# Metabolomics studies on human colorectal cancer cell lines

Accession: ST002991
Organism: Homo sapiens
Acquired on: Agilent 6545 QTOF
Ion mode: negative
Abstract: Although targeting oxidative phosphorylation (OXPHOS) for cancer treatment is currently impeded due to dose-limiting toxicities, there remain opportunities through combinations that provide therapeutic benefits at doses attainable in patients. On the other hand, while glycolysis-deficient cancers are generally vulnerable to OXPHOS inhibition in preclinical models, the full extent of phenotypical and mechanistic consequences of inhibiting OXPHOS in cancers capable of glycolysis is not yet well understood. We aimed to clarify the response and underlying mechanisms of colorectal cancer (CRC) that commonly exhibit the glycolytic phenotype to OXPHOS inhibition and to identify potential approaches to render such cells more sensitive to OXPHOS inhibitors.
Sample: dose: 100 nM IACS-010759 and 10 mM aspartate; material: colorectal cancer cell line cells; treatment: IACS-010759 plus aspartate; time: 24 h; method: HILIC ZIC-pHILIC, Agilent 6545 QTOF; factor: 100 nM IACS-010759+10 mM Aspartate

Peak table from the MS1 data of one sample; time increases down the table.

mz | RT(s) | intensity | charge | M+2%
739.506 | 198 | 4.4e3 | - | -
890.616 | 198 | 4.1e3 | - | -
871.588 | 198 | 3.9e3 | - | -
637.523 | 198 | 3.5e3 | - | -
687.531 | 198 | 3.3e3 | - | -
713.491 | 198 | 3.1e3 | - | -
660.626 | 198 | 3.1e3 | - | -
731.541 | 198 | 2.5e3 | - | -
1175.770 | 198 | 2.3e3 | - | -
849.579 | 199 | 7.6e3 | 1 | -
495.245 | 199 | 7.3e3 | - | -
421.251 | 199 | 4.5e3 | - | -
770.563 | 199 | 4.1e3 | - | -
739.562 | 199 | 4.0e3 | - | -
632.594 | 199 | 3.9e3 | - | -
828.572 | 199 | 3.9e3 | 1 | -
685.512 | 199 | 3.3e3 | - | -
609.502 | 199 | 3.0e3 | - | -
545.454 | 199 | 2.7e3 | - | -
896.589 | 199 | 2.3e3 | - | -
646.455 | 199 | 2.3e3 | - | -
672.611 | 199 | 7.4e3 | - | -
725.522 | 199 | 6.4e3 | - | -
830.588 | 199 | 6.3e3 | 1 | -
755.566 | 199 | 5.2e3 | - | -
880.602 | 199 | 3.9e3 | 1 | -
534.487 | 199 | 3.6e3 | - | -
875.610 | 199 | 3.6e3 | - | -
225.185 | 199 | 3.4e3 | - | -
508.472 | 199 | 3.2e3 | - | -
355.239 | 199 | 2.6e3 | - | -
643.430 | 199 | 2.3e3 | - | -
824.567 | 199 | 2.3e3 | - | -
671.465 | 200 | 6.9e3 | - | -
340.202 | 200 | 6.8e3 | - | -
718.527 | 200 | 6.5e3 | - | -
421.225 | 200 | 6.1e3 | - | -
339.326 | 200 | 4.6e3 | - | -
599.502 | 200 | 4.3e3 | 1 | -
674.634 | 200 | 4.3e3 | 1 | -
618.581 | 200 | 4.0e3 | - | -
591.611 | 200 | 3.8e3 | - | -
856.601 | 200 | 3.6e3 | 1 | -
433.138 | 200 | 3.5e3 | - | -
689.523 | 200 | 3.2e3 | - | -
844.572 | 201 | 1.1e4 | 1 | -
699.502 | 201 | 1.0e4 | - | -
849.596 | 201 | 8.7e3 | - | -
724.524 | 201 | 7.3e3 | - | -
868.562 | 201 | 7.3e3 | - | -
659.506 | 201 | 6.7e3 | - | -
591.580 | 201 | 6.2e3 | - | -
620.596 | 201 | 5.8e3 | 1 | -
852.573 | 201 | 5.5e3 | - | -
878.593 | 201 | 4.3e3 | - | -
663.517 | 201 | 4.1e3 | - | -
495.268 | 201 | 4.0e3 | - | -
769.550 | 201 | 3.8e3 | - | -
309.278 | 201 | 3.6e3 | - | -
496.246 | 201 | 3.5e3 | - | -
758.559 | 201 | 3.3e3 | - | -
439.377 | 201 | 2.6e3 | - | -
833.603 | 201 | 1.1e4 | - | -
562.500 | 201 | 7.9e3 | 1 | -
698.506 | 201 | 7.8e3 | - | -
753.549 | 201 | 7.1e3 | 1 | -
131.008 | 201 | 5.5e3 | - | -
112.985 | 201 | 4.0e3 | - | -
855.591 | 201 | 3.8e3 | - | -
634.611 | 201 | 3.5e3 | - | -
626.544 | 201 | 3.0e3 | - | -
657.482 | 201 | 2.9e3 | - | -
144.992 | 201 | 2.7e3 | - | -
328.255 | 201 | 2.7e3 | - | -
561.500 | 201 | 2.6e3 | - | -
712.522 | 201 | 2.6e3 | - | -
826.556 | 201 | 2.6e3 | - | -
827.674 | 201 | 2.5e3 | - | -
892.580 | 201 | 2.4e3 | - | -
765.558 | 202 | 1.1e4 | - | -
713.550 | 202 | 7.8e3 | - | -
709.607 | 202 | 3.8e3 | - | -
740.557 | 202 | 3.4e3 | - | -
719.501 | 202 | 3.0e3 | - | -
875.671 | 202 | 3.0e3 | - | -
817.573 | 202 | 2.9e3 | - | -
419.252 | 203 | 7.6e3 | - | -
282.271 | 203 | 7.3e3 | - | -
694.957 | 203 | 6.5e3 | - | -
644.596 | 203 | 6.3e3 | 1 | -
816.556 | 203 | 5.5e3 | - | -
777.547 | 203 | 5.5e3 | - | -
730.543 | 203 | 5.1e3 | - | -
740.528 | 203 | 4.9e3 | - | -
673.616 | 203 | 4.1e3 | - | -
733.513 | 203 | 3.6e3 | - | -
803.563 | 203 | 3.3e3 | - | -
894.582 | 203 | 3.0e3 | - | -
686.471 | 203 | 2.8e3 | - | -
738.504 | 203 | 9.2e3 | - | -
673.486 | 203 | 7.4e3 | 1 | -
309.220 | 203 | 6.4e3 | - | -
854.588 | 203 | 6.2e3 | - | -
870.586 | 203 | 6.0e3 | - | -
740.518 | 203 | 5.4e3 | - | -
729.553 | 203 | 4.4e3 | - | -
758.565 | 203 | 3.7e3 | - | -
660.508 | 203 | 3.7e3 | - | -
736.511 | 203 | 3.6e3 | - | -
309.242 | 203 | 3.3e3 | - | -
853.575 | 203 | 3.1e3 | - | -
872.608 | 203 | 3.1e3 | - | -
592.585 | 203 | 3.0e3 | - | -
555.269 | 203 | 2.7e3 | - | -
701.530 | 204 | 1.1e4 | 1 | -
768.546 | 204 | 8.5e3 | - | -
781.574 | 204 | 8.3e3 | 1 | -
751.543 | 204 | 6.2e3 | - | -
331.000 | 204 | 4.0e3 | - | -
435.083 | 204 | 3.3e3 | - | -
598.514 | 204 | 2.6e3 | - | -
871.623 | 204 | 2.3e3 | - | -
741.582 | 205 | 1.0e4 | - | -
297.171 | 205 | 9.7e3 | - | -
535.547 | 205 | 6.6e3 | - | -
698.546 | 205 | 6.3e3 | - | -
874.663 | 205 | 5.9e3 | - | -
826.673 | 205 | 4.1e3 | - | -
840.544 | 205 | 3.4e3 | - | -
527.444 | 205 | 2.9e3 | - | -
235.024 | 205 | 2.4e3 | - | -
361.259 | 205 | 8.5e3 | - | -
728.548 | 205 | 6.5e3 | - | -
874.610 | 205 | 5.7e3 | - | -
824.658 | 205 | 4.8e3 | 1 | -
756.565 | 205 | 3.6e3 | - | -
305.247 | 205 | 3.2e3 | - | -
632.626 | 205 | 3.2e3 | - | -
380.998 | 205 | 2.7e3 | - | -
685.461 | 205 | 2.6e3 | - | -
752.544 | 206 | 8.9e3 | - | -
284.267 | 206 | 8.7e3 | - | -
327.253 | 206 | 8.4e3 | - | -
329.246 | 206 | 6.7e3 | - | -
279.232 | 206 | 4.5e3 | - | -
361.280 | 206 | 3.7e3 | - | -
664.622 | 206 | 3.7e3 | - | -
534.559 | 206 | 3.1e3 | - | -
624.153 | 206 | 3.1e3 | - | -
301.235 | 206 | 3.1e3 | - | -
697.482 | 206 | 3.0e3 | - | -
634.639 | 206 | 2.4e3 | - | -
672.488 | 207 | 7.6e3 | - | -
283.111 | 207 | 3.0e3 | - | -
388.296 | 207 | 2.6e3 | - | -
315.136 | 207 | 9.8e3 | - | -
181.006 | 207 | 6.4e3 | - | -
328.234 | 207 | 5.7e3 | - | -
60.993 | 207 | 4.7e3 | - | -
686.499 | 207 | 3.4e3 | - | -
429.353 | 207 | 3.3e3 | - | -
61.009 | 207 | 3.2e3 | - | -
342.245 | 207 | 2.9e3 | - | -
429.285 | 207 | 2.3e3 | - | -
594.962 | 208 | 8.6e3 | - | -
362.261 | 208 | 3.8e3 | - | -
355.245 | 208 | 2.9e3 | - | -
656.451 | 208 | 2.8e3 | - | -
509.285 | 208 | 2.6e3 | - | -
370.276 | 209 | 3.9e3 | - | -
287.221 | 209 | 3.7e3 | - | -
873.667 | 210 | 8.7e3 | - | -
623.152 | 210 | 7.9e3 | - | -
298.156 | 210 | 4.3e3 | - | -
341.229 | 210 | 4.2e3 | - | -
321.217 | 210 | 3.4e3 | - | -
490.283 | 210 | 3.3e3 | - | -
443.299 | 210 | 2.3e3 | - | -
297.266 | 210 | 2.3e3 | - | -
284.287 | 210 | 4.7e3 | - | -
227.219 | 210 | 4.0e3 | - | -
266.150 | 210 | 3.9e3 | - | -
817.543 | 210 | 2.7e3 | - | -
247.453 | 211 | 4.4e3 | - | -
616.470 | 211 | 3.3e3 | - | -
328.253 | 211 | 2.9e3 | - | -
297.242 | 212 | 4.4e3 | - | -
353.208 | 212 | 3.9e3 | - | -
437.257 | 212 | 3.2e3 | - | -
371.275 | 212 | 2.3e3 | - | -
323.170 | 212 | 8.9e3 | - | -
227.201 | 212 | 8.0e3 | - | -
303.231 | 212 | 7.2e3 | - | -
301.214 | 212 | 4.9e3 | - | -
671.493 | 212 | 3.3e3 | - | -
299.257 | 212 | 3.2e3 | - | -
398.290 | 212 | 3.1e3 | - | -
287.184 | 212 | 2.9e3 | - | -
335.183 | 212 | 2.2e3 | - | -
315.157 | 213 | 8.6e3 | - | -
